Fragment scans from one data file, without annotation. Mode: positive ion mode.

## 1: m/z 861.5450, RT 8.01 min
+++ (over 30%): [78.0466,140.8707,195.1094,297.8823,329.8946,601.5196]

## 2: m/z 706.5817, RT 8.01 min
+++ (over 30%): [184.0729]

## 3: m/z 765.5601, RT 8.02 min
+++ (over 30%): [184.0728]
++ (5 to 30%): [185.0760,624.5039,765.5569]
+ (up to 5%): [263.3253,397.8486,619.5397]

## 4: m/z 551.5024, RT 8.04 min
+++ (over 30%): [60.0922,69.0352,378.2267,551.4985]

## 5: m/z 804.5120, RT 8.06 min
+++ (over 30%): [184.0729]
++ (5 to 30%): [77.9903,172.1286,173.1318,229.7467,251.0010,262.8924,292.7783,333.0626,416.0566,473.2395,545.7341,706.5283]

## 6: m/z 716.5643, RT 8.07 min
+++ (over 30%): [184.0729,264.2673]
++ (5 to 30%): [97.8962,111.1303,151.8791,222.7971,267.8415,518.4901,536.5024,610.2700,698.5534]

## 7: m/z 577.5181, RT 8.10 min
+++ (over 30%): [577.5181]
++ (5 to 30%): [71.0850,95.9816,180.8942,265.2517,283.7440,338.0771]

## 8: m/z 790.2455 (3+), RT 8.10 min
+++ (over 30%): [184.0729,355.0691,371.0997,429.0864]
++ (5 to 30%): [237.0781,299.0613,359.0274,379.9492,405.8632,429.0381,445.1198,503.1070,546.2746]
+ (up to 5%): [240.8160]

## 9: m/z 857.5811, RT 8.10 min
+++ (over 30%): [578.5195,579.5292,580.5273]
++ (5 to 30%): [112.1403,113.0307,160.0598,166.8141,343.0963,424.4624,577.5099]

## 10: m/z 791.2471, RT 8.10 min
+++ (over 30%): [184.0728]
++ (5 to 30%): [61.9298,67.9909,146.8669,170.0005,185.0763,238.0803,308.7624,355.0690,356.0696,357.3844,360.0286,487.5694,494.2829]

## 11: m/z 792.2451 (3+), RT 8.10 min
+++ (over 30%): [184.0729,339.2881]
++ (5 to 30%): [185.0774,237.0784,238.0789,299.0603,357.0663,361.0267,371.1014,431.0813,451.6765,532.3381,739.5228,1250.3394]

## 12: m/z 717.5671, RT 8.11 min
+++ (over 30%): [184.0732,264.2687,265.2698,519.4937]
++ (5 to 30%): [60.0880,91.1232,128.8549,177.8066,202.2547,391.9293,507.4936,537.5063]

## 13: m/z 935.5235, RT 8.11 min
+++ (over 30%): [577.5162]
++ (5 to 30%): [79.0660,110.9859,314.3345,580.9042,653.5487,899.2721]

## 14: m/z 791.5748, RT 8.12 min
+++ (over 30%): [184.0727]
++ (5 to 30%): [185.0751,306.7268,354.9566]

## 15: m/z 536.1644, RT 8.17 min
+++ (over 30%): [299.0609,415.0358]
++ (5 to 30%): [95.1148,144.0173,149.0451,167.0553,223.8521,281.0522,312.9685,410.4960,503.1073]

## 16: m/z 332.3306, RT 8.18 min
+++ (over 30%): [332.3298]
++ (5 to 30%): [149.0593,189.9959,203.1284,259.1889,260.8936]
+ (up to 5%): [62.0667,210.0548]

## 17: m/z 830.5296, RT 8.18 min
+++ (over 30%): [184.0727]
++ (5 to 30%): [732.5464]
+ (up to 5%): [228.2896,265.2990,279.0436,292.7365]

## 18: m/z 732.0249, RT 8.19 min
+++ (over 30%): [184.0729]

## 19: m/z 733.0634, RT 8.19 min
+++ (over 30%): [184.0728]
++ (5 to 30%): [185.0764]

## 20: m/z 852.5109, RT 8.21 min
+++ (over 30%): [146.9819,695.4581,754.5353]
++ (5 to 30%): [86.0959,132.9680,218.8132,571.4674]

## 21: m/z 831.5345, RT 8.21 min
+++ (over 30%): [184.0729]
++ (5 to 30%): [81.8228,91.2933,185.0766,733.5613]

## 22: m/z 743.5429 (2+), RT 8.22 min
+++ (over 30%): [184.0728,754.5367]
++ (5 to 30%): [146.9817,571.4631,695.4545,696.4491,732.5410,733.5439,755.5275,1071.3759,1225.7952]
+ (up to 5%): [102.6516,175.8133]

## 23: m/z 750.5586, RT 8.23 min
+++ (over 30%): [184.0730]
++ (5 to 30%): [53.9105,71.9963,750.5608]

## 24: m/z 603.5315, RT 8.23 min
+++ (over 30%): [216.8631,251.3116,603.5312]
++ (5 to 30%): [55.0577,56.0596]

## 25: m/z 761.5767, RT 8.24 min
+++ (over 30%): [184.0729]
++ (5 to 30%): [185.0767,186.0762,355.0670,719.9756,761.5746]
+ (up to 5%): [144.1141]

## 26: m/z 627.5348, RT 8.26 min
+++ (over 30%): [64.9225,341.3085,449.3274,605.5226]

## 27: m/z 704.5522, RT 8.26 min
+++ (over 30%): [184.0727]
++ (5 to 30%): [704.5536]

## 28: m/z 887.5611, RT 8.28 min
+++ (over 30%): [189.8200,202.8477,341.3050,493.4520,627.5328,653.4237,745.1058,807.3925]

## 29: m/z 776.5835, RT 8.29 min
+++ (over 30%): [184.0728]
++ (5 to 30%): [352.8990,408.9176,500.1257,540.5457,732.5508]
+ (up to 5%): [149.1089,285.7088]

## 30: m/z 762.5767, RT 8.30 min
+++ (over 30%): [577.5173]
++ (5 to 30%): [184.0726]
+ (up to 5%): [185.0762]

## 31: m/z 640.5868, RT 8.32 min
+++ (over 30%): [235.2599,283.2630,640.5790]
++ (5 to 30%): [91.9352,133.1170,431.4838]

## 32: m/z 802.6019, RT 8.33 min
+++ (over 30%): [184.0731]
++ (5 to 30%): [77.8723,99.8823,463.5662,758.5638]

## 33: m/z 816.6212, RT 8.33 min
+++ (over 30%): [184.0730]
++ (5 to 30%): [56.7814,64.2831,91.2931,120.5403,315.2970,371.1768]

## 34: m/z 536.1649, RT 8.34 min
+++ (over 30%): [262.2523,299.0606,415.0345]
++ (5 to 30%): [149.0451,167.0549,239.0950,250.2535,280.2642,281.0518,344.9777,359.0284,500.4819,503.1052,518.4934]

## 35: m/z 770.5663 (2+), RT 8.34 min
+++ (over 30%): [184.0730]
++ (5 to 30%): [118.1261,129.0954,130.1548,137.9604,161.1592,196.0718,266.6051,770.5561,896.6958,927.7600,1110.5292]

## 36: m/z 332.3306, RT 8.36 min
+++ (over 30%): [332.3303]
++ (5 to 30%): [61.0423,96.1316,115.1205,149.0590,203.1272,243.2188,259.1882]
+ (up to 5%): [54.0470,56.9083,120.9189]

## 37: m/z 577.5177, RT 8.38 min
+++ (over 30%): [54.0352,62.0729,64.9328,127.9074,231.2797,311.7398,338.0025]

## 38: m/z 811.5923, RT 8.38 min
+++ (over 30%): [184.0725,185.0762]
++ (5 to 30%): [91.0101,186.0775,207.9980,313.6608,366.1361,498.8466,730.0748,811.5911]

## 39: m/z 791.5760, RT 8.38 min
+++ (over 30%): [184.0728,650.5203]
++ (5 to 30%): [185.0764,606.5431,791.5698]
+ (up to 5%): [649.5159]

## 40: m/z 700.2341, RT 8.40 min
+++ (over 30%): [264.2677,520.5071]
++ (5 to 30%): [282.2780,355.0692,371.0997,502.4940,682.5584]
+ (up to 5%): [252.2681,299.0612]

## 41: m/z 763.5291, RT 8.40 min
+++ (over 30%): [578.5206]
++ (5 to 30%): [184.0739,577.5195]

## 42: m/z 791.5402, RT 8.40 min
+++ (over 30%): [184.0729]
++ (5 to 30%): [185.0765,650.5198]

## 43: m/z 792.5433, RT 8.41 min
+++ (over 30%): [184.0729]
++ (5 to 30%): [185.0763,186.0779]

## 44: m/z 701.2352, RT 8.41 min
+++ (over 30%): [264.2675,265.2715,521.5079]
++ (5 to 30%): [223.0635,283.2822,355.0692,356.0690,462.7261,649.9953,683.5591]

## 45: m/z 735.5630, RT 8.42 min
+++ (over 30%): [184.0730,185.0756]
++ (5 to 30%): [55.9111,90.0484,186.0776,308.1227,506.3388,507.2152,716.4800,735.5525]

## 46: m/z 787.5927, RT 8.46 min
+++ (over 30%): [184.0727,185.0757]
++ (5 to 30%): [69.0607,109.1229,171.1462,186.0770,239.9520,248.2556,265.9170,763.0941]

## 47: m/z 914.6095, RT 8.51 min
+++ (over 30%): [172.1847,479.5791,635.0585,637.5510,847.6425]
++ (5 to 30%): [474.5127]

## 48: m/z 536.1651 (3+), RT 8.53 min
+++ (over 30%): [299.0611]
++ (5 to 30%): [147.2888,209.3864,222.6426,262.2532,275.3018,281.0508,317.4997,399.3056,415.0363,503.1082,973.3197,1455.6139,1506.3230]

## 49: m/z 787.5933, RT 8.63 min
+++ (over 30%): [184.0728,185.0757]
++ (5 to 30%): [56.0601,105.9503,142.0291,186.0778,224.1703,278.2667,358.2505]

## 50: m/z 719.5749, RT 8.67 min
+++ (over 30%): [184.0728]
++ (5 to 30%): [185.0764,719.5727]

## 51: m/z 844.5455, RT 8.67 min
+++ (over 30%): [184.0728]
++ (5 to 30%): [291.2197,619.4058,746.5804,759.3307]

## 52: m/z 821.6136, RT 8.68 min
+++ (over 30%): [184.0725]
++ (5 to 30%): [84.0743,89.9452,102.9564,185.0756,192.0167,374.2857,536.4612,689.6172]

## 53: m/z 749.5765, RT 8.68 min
+++ (over 30%): [184.0728,185.0765,385.2723,386.2754]
++ (5 to 30%): [186.0772,364.2590,365.2627,749.5756]

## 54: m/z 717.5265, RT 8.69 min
+++ (over 30%): [184.0728]
++ (5 to 30%): [185.0763,576.5037]

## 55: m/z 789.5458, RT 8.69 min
+++ (over 30%): [604.5362]
++ (5 to 30%): [73.9911,121.8926,125.9621,184.0734,197.9892,450.4462,500.4388,561.4194,721.7504,727.2420,740.8021]

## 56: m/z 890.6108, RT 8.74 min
+++ (over 30%): [613.5542]
++ (5 to 30%): [71.0854,85.1010,330.0973]

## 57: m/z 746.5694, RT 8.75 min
+++ (over 30%): [184.0728]
++ (5 to 30%): [746.5668]

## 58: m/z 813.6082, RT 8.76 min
+++ (over 30%): [184.0728]
++ (5 to 30%): [56.9127,61.8986,185.0764,186.0779,200.0585,203.9624,388.1943,414.7248,622.3540,813.6100]

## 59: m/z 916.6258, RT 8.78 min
+++ (over 30%): [432.6678,639.5639]
++ (5 to 30%): [106.0965,192.0788,254.1423,395.4308]

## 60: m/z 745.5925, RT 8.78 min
+++ (over 30%): [184.0728]
++ (5 to 30%): [185.0762,470.8266,745.5909]
+ (up to 5%): [300.0583]

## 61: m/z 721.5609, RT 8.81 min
+++ (over 30%): [184.0728,185.0763,524.4760]
++ (5 to 30%): [186.0770,285.2416,286.2456,313.2724,314.2755,523.4677]
+ (up to 5%): [348.6973]

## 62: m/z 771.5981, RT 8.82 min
+++ (over 30%): [184.0726,185.0761]
++ (5 to 30%): [63.7906,65.5881,75.3056,75.8675,88.6293,151.3649,186.0775,212.3312,213.3029]

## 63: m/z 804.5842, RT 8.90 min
+++ (over 30%): [184.0729]
+ (up to 5%): [713.9285]

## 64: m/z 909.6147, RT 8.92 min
+++ (over 30%): [342.3066,631.5507,632.5600]
++ (5 to 30%): [193.9233,210.9355,329.1158,341.1751,378.7788,630.5458,640.1992,666.8734]

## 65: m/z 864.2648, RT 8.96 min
+++ (over 30%): [294.7733,355.0693,583.5157,691.9424]
++ (5 to 30%): [68.0749,136.0471,236.8801]

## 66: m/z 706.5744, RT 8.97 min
+++ (over 30%): [184.0728]
++ (5 to 30%): [706.5723]

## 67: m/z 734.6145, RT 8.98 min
+++ (over 30%): [184.0728]

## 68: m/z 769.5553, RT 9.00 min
+++ (over 30%): [184.0728]
++ (5 to 30%): [185.0769,628.5372]

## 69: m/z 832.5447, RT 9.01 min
+++ (over 30%): [184.0728]
++ (5 to 30%): [734.5681]

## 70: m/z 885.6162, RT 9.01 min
+++ (over 30%): [606.5512,607.5557,608.5577]
++ (5 to 30%): [249.2305,253.1775,263.8699,605.5454,807.0991]

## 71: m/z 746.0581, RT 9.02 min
+++ (over 30%): [184.0728]
++ (5 to 30%): [185.0764]

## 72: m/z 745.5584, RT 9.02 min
+++ (over 30%): [184.0728]
++ (5 to 30%): [185.0763]

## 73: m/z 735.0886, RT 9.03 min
+++ (over 30%): [184.0728]
++ (5 to 30%): [185.0764]

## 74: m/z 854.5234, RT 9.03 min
+++ (over 30%): [146.9814,697.4767,756.5548]
++ (5 to 30%): [67.0568,71.9522,73.8784,271.2864,573.4775,635.1041,772.8834]

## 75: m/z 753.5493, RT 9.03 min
+++ (over 30%): [388.2909,564.7692,570.5197,694.5098]
++ (5 to 30%): [81.1078,264.2359]

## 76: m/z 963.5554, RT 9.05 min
+++ (over 30%): [605.5482]
++ (5 to 30%): [93.9993,447.7100,948.9149]

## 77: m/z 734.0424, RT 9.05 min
+++ (over 30%): [184.0728]

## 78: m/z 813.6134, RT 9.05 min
+++ (over 30%): [184.0727,185.0762]
++ (5 to 30%): [122.1273,156.0659,338.4019,370.1544]

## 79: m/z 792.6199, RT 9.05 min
+++ (over 30%): [184.0728]
++ (5 to 30%): [734.5650]

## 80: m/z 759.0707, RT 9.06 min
+++ (over 30%): [184.0727]
++ (5 to 30%): [146.9813,185.0762]
+ (up to 5%): [735.5579]

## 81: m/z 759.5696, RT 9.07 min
+++ (over 30%): [184.0728]
++ (5 to 30%): [86.0961,185.0764]
+ (up to 5%): [146.9809]

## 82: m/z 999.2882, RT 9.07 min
+++ (over 30%): [299.0603,355.0688,356.0680,371.1001]
++ (5 to 30%): [91.0572,112.0589,167.0540,285.0060,359.0270,372.0939,429.0878,447.3007,625.1430]

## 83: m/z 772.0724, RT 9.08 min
+++ (over 30%): [184.0727]
++ (5 to 30%): [185.0765]

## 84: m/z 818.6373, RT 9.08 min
+++ (over 30%): [184.0726]
++ (5 to 30%): [303.1836,368.3289,430.9589,597.0336,760.5745]

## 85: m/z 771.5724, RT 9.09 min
+++ (over 30%): [184.0728]
++ (5 to 30%): [146.9812,185.0762,599.5012]
+ (up to 5%): [723.4919,760.5864]

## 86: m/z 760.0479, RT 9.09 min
+++ (over 30%): [184.0727]

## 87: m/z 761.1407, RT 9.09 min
+++ (over 30%): [184.0728]
++ (5 to 30%): [185.0763]

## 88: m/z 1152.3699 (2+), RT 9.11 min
+++ (over 30%): [184.0727,782.5551,783.5701]
++ (5 to 30%): [398.0079,529.6895,546.8638,599.4971,723.4923,760.5900,761.5843,784.5705,1319.1610,1689.2915,2164.5518]

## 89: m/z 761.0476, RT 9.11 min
+++ (over 30%): [184.0728]
++ (5 to 30%): [185.0764]

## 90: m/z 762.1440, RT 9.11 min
+++ (over 30%): [184.0728]
++ (5 to 30%): [185.0763,186.0771]

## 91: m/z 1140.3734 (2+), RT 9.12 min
+++ (over 30%): [184.0728,760.5818]
++ (5 to 30%): [761.5844,1520.1581,1521.1664]

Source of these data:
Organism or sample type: Homo sapiens
Mass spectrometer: Thermo Q Exactive Orbitrap
Run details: extract: butanol-methanol 1:1; material: prostate cancer cells; strain: CWR22res; genotype: THEM6 overexpression; chromatography: Reversed phase; Acquity CSH C18 (100 x 2.1mm, 1.7um); condition: CWR22res_T6_OE
Study: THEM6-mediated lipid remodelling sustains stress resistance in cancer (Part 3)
